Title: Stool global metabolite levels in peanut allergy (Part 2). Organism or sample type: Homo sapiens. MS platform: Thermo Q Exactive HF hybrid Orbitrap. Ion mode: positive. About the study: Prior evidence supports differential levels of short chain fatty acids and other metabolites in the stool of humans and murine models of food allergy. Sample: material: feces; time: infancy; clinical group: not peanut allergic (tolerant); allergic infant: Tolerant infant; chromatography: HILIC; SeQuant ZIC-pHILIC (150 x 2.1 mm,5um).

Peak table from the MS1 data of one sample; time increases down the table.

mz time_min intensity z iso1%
188.128 3.77 5.6e5 - -
186.113 3.77 3.9e5 - -
184.097 3.77 2.8e5 - -
132.102 3.77 2.6e5 - -
204.123 3.77 2.4e5 - -
425.238 3.77 2.3e5 1 29
146.118 3.77 2.1e5 - -
245.150 3.77 1.8e5 - -
297.280 3.77 1.8e5 - -
356.268 3.77 1.7e5 - -
252.124 3.77 1.6e5 - -
142.087 3.77 1.5e5 - -
156.102 3.77 1.4e5 - -
512.284 3.77 1.4e5 - -
144.102 3.77 1.3e5 - -
463.282 3.77 1.3e5 - -
86.097 3.77 1.3e5 - -
165.049 3.77 1.2e5 - -
205.071 3.77 1.2e5 - -
128.107 3.77 1.0e5 - -
143.118 3.79 5.3e5 - -
152.128 3.79 2.4e5 - -
252.123 3.79 1.9e5 - -
144.048 3.79 1.6e5 - -
258.149 3.79 1.4e5 - -
216.123 3.79 1.3e5 - -
268.166 3.79 1.1e5 - -
261.144 3.79 1.1e5 - -
136.022 3.79 9.9e4 - -
425.193 3.82 5.8e5 - -
235.108 3.82 2.8e5 - -
270.170 3.82 2.0e5 - -
236.091 3.82 1.9e5 - -
225.124 3.82 1.1e5 - -
274.145 3.82 1.0e5 - -
472.363 3.82 1.0e5 - -
210.076 3.82 1.0e5 - -
146.118 3.85 1.9e5 - -
236.092 3.85 1.9e5 - -
359.227 3.85 1.6e5 - -
230.158 3.85 1.2e5 - -
206.085 3.88 4.6e5 - -
235.108 3.88 2.7e5 - -
243.133 3.88 2.5e5 - -
261.123 3.88 2.1e5 - -
210.025 3.88 1.7e5 - -
152.017 3.88 1.7e5 - -
287.161 3.88 1.6e5 - -
327.217 3.88 1.4e5 - -
408.313 3.88 1.4e5 - -
239.139 3.88 1.3e5 - -
198.052 3.88 1.2e5 - -
247.166 3.88 1.1e5 - -
228.123 3.88 1.1e5 - -
196.126 3.88 1.0e5 - -
262.128 3.88 9.9e4 - -
238.071 3.88 9.8e4 - -
219.086 3.90 4.9e5 - -
100.094 3.90 4.2e5 - -
149.118 3.90 3.7e5 - -
213.123 3.90 3.7e5 - -
183.113 3.90 2.3e5 - -
152.071 3.90 2.1e5 - -
281.683 3.90 1.9e5 - -
254.151 3.90 1.9e5 - -
139.018 3.90 1.7e5 - -
103.087 3.90 1.4e5 - -
182.129 3.90 1.2e5 - -
174.132 3.90 1.2e5 - -
326.171 3.90 1.0e5 - -
210.087 3.90 9.9e4 - -
167.994 3.93 3.0e5 - -
144.982 3.93 3.0e5 - -
231.134 3.93 3.0e5 - -
335.207 3.93 2.6e5 - -
174.055 3.93 2.2e5 - -
213.160 3.93 1.6e5 - -
146.981 3.93 1.4e5 - -
232.117 3.93 1.4e5 - -
154.086 3.93 1.4e5 - -
287.159 3.93 1.3e5 - -
233.149 3.93 1.2e5 - -
130.050 3.93 1.2e5 - -
254.991 3.95 2.9e5 - -
573.321 3.95 2.5e5 - -
100.113 3.95 2.2e5 - -
408.308 3.95 2.1e5 1 26
280.174 3.95 1.9e5 - -
254.149 3.95 1.8e5 - -
318.201 3.95 1.5e5 - -
331.128 3.95 1.1e5 - -
74.061 3.95 1.0e5 - -
279.159 3.95 9.8e4 - -
301.211 3.95 9.8e4 - -
288.191 3.98 2.2e5 - -
505.297 3.98 1.6e5 - -
201.076 3.98 1.5e5 - -
256.117 3.98 1.4e5 - -
146.081 3.98 1.1e5 - -
269.150 4.00 1.5e5 - -
211.108 4.00 1.5e5 - -
472.364 4.00 1.3e5 - -
99.839 4.03 5.9e5 - -
506.276 4.03 4.6e5 - -
135.102 4.03 4.0e5 - -
219.087 4.03 3.6e5 - -
163.133 4.03 3.5e5 - -
152.128 4.03 2.7e5 - -
240.133 4.03 1.6e5 - -
100.065 4.05 4.5e5 - -
442.314 4.05 3.8e5 - -
100.296 4.05 3.2e5 - -
100.314 4.05 2.9e5 - -
183.113 4.05 2.7e5 - -
201.123 4.05 2.6e5 - -
100.091 4.05 2.5e5 - -
295.163 4.05 2.4e5 1 25
508.362 4.05 2.4e5 - -
132.102 4.05 2.3e5 - -
107.880 4.05 2.2e5 - -
194.031 4.05 2.1e5 - -
100.054 4.05 1.8e5 - -
99.939 4.05 1.4e5 - -
98.060 4.05 1.4e5 - -
268.116 4.08 3.1e5 - -
192.069 4.08 3.1e5 - -
288.193 4.08 2.4e5 - -
247.111 4.08 2.3e5 - -
295.166 4.08 2.2e5 1 28
96.226 4.08 1.0e5 - -
252.144 4.08 1.0e5 - -
204.069 4.10 4.4e5 - -
101.061 4.10 3.4e5 - -
182.081 4.10 2.0e5 - -
175.108 4.13 4.6e5 - -
173.129 4.13 4.2e5 - -
200.141 4.13 4.0e5 - -
99.857 4.13 3.3e5 - -
287.101 4.13 2.3e5 - -
204.123 4.13 2.1e5 - -
184.481 4.13 1.1e5 - -
160.097 4.15 3.8e5 - -
213.123 4.15 3.5e5 - -
183.113 4.15 3.5e5 - -
86.362 4.15 2.4e5 - -
354.283 4.15 2.3e5 - -
121.784 4.15 2.2e5 - -
461.265 4.15 2.2e5 - -
96.224 4.15 1.5e5 - -
159.065 4.15 1.5e5 - -
184.478 4.15 1.2e5 - -
70.696 4.15 1.2e5 - -
107.878 4.15 1.1e5 - -
334.176 4.15 1.0e5 - -
77.941 4.15 1.0e5 - -
578.278 4.18 5.9e5 1 46
232.153 4.18 5.6e5 - -
282.180 4.18 2.2e5 - -
77.943 4.18 1.9e5 - -
198.478 4.18 1.6e5 - -
86.364 4.18 1.6e5 - -
121.786 4.18 1.5e5 - -
95.061 4.18 9.9e4 - -
204.069 4.20 6.0e5 - -
122.058 4.20 3.3e5 - -
231.135 4.20 3.2e5 - -
256.076 4.20 2.8e5 - -
280.174 4.20 2.7e5 - -
151.033 4.20 2.3e5 - -
171.149 4.20 2.3e5 - -
268.119 4.20 2.3e5 - -
210.113 4.20 2.2e5 - -
234.134 4.20 2.1e5 - -
211.108 4.20 2.0e5 - -
236.184 4.22 3.4e5 - -
135.102 4.22 3.1e5 - -
163.133 4.22 3.0e5 - -
573.322 4.22 2.9e5 - -
130.087 4.22 2.7e5 - -
190.107 4.22 2.3e5 - -
100.089 4.25 3.2e5 - -
243.134 4.25 2.7e5 - -
174.055 4.25 2.3e5 - -
749.515 4.25 2.1e5 - -
161.092 4.25 2.0e5 - -
297.143 4.25 1.9e5 - -
74.097 4.25 1.9e5 - -
324.162 4.25 1.9e5 - -
90.092 4.25 1.8e5 - -
507.280 4.25 1.7e5 - -
199.108 4.25 1.7e5 - -
100.115 4.25 1.6e5 - -
259.164 4.25 1.6e5 - -
100.104 4.25 1.1e5 - -
506.280 4.27 4.2e5 1 32
240.133 4.27 1.9e5 - -
154.086 4.27 1.8e5 - -
201.123 4.30 2.2e5 - -
132.102 4.30 1.7e5 - -
167.082 4.30 1.4e5 - -
